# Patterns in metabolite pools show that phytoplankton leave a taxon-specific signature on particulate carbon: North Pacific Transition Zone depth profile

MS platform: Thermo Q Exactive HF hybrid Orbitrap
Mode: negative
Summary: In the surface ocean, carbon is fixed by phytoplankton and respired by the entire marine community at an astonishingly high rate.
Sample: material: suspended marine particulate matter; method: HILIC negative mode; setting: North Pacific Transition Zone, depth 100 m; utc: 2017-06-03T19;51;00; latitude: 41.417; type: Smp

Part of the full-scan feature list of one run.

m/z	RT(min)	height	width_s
135.944	14.22	2.1e5	46
61.004	14.22	2.1e5	6
82.029	14.22	1.9e5	9
136.051	14.22	1.7e5	7
122.967	14.22	1.5e5	19
81.045	14.22	1.4e5	9
120.056	14.22	1.2e5	6
221.801	14.23	2.5e5	93
60.974	14.23	2.1e5	44
116.906	14.23	1.0e5	4
170.996	14.23	9.2e4	6
61.027	14.25	3.2e5	6
272.019	14.25	9.8e4	10
60.957	14.26	3.2e5	12
350.868	14.28	1.4e5	19
165.019	14.29	1.4e5	12
168.050	14.29	1.2e5	15
213.073	14.29	1.0e5	19
237.125	14.29	1.0e5	9
228.932	14.33	1.7e5	54
60.948	14.34	3.4e5	62
61.018	14.34	2.7e5	9
101.060	14.34	2.2e5	37
82.040	14.34	1.5e5	12
98.024	14.34	1.3e5	11
88.003	14.34	1.1e5	7
256.891	14.36	1.0e5	6
91.039	14.37	1.2e5	9
116.906	14.37	1.0e5	11
60.957	14.39	3.7e5	56
237.125	14.40	1.2e5	7
138.019	14.42	9.9e4	9
143.071	14.42	9.3e4	7
328.880	14.43	1.5e5	15
188.939	14.45	1.4e5	8
226.054	14.45	7.2e4	7
212.835	14.46	3.5e5	45
80.011	14.46	1.8e5	10
171.139	14.46	1.5e5	32
144.975	14.46	1.4e5	7
145.051	14.48	4.3e5	5
91.029	14.48	3.1e5	7
131.036	14.48	2.5e5	7
92.024	14.48	2.5e5	12
121.051	14.48	2.4e5	7
367.037	14.48	1.5e5	12
88.987	14.50	2.0e5	5
61.027	14.54	3.8e5	34
308.049	14.57	2.8e5	7
218.905	14.59	4.1e5	5
850.839	14.60	4.0e5	11
194.229	14.62	3.4e5	23
392.859	14.62	2.7e5	11
96.994	14.63	4.3e5	6
339.905	14.65	4.4e5	62
195.630	14.65	3.4e5	10
96.934	14.66	4.2e5	7
100.954	14.68	4.7e5	10
637.878	14.68	2.7e5	9
73.028	14.69	3.1e5	14
811.369	14.71	4.3e5	7
294.900	14.71	3.6e5	9
178.912	14.72	4.5e5	17
227.557	14.72	3.8e5	10
283.265	14.75	3.4e5	11
75.008	14.79	2.5e5	7
174.937	14.80	3.2e5	14
214.833	14.83	2.9e5	10
78.918	14.83	2.5e5	7
406.016	14.89	2.2e5	6
97.965	14.92	3.1e5	9
283.265	14.97	3.4e5	32
314.144	14.97	2.0e5	16
249.977	14.99	2.3e5	6
178.912	15.02	2.4e5	13
97.030	15.05	4.0e5	23
227.557	15.07	3.1e5	8
127.896	15.08	3.3e5	29
232.874	15.14	3.1e5	20
61.037	15.19	1.7e5	8
139.006	15.21	4.0e5	88
406.016	15.21	2.0e5	8
61.017	15.22	4.5e5	16
227.558	15.22	3.6e5	15
61.027	15.22	3.4e5	34
61.010	15.22	1.8e5	25
216.831	15.24	1.6e5	52
212.835	15.28	3.3e5	76
60.974	15.28	1.9e5	37
145.051	15.30	4.3e5	9
92.024	15.30	3.9e5	5
152.917	15.30	3.3e5	30
82.029	15.30	2.6e5	6
148.051	15.30	2.6e5	14
218.906	15.32	1.7e5	11
97.965	15.32	1.1e5	6
171.139	15.38	1.7e5	12
116.906	15.41	1.2e5	13
132.056	15.43	4.4e5	16
98.973	15.43	2.0e5	28
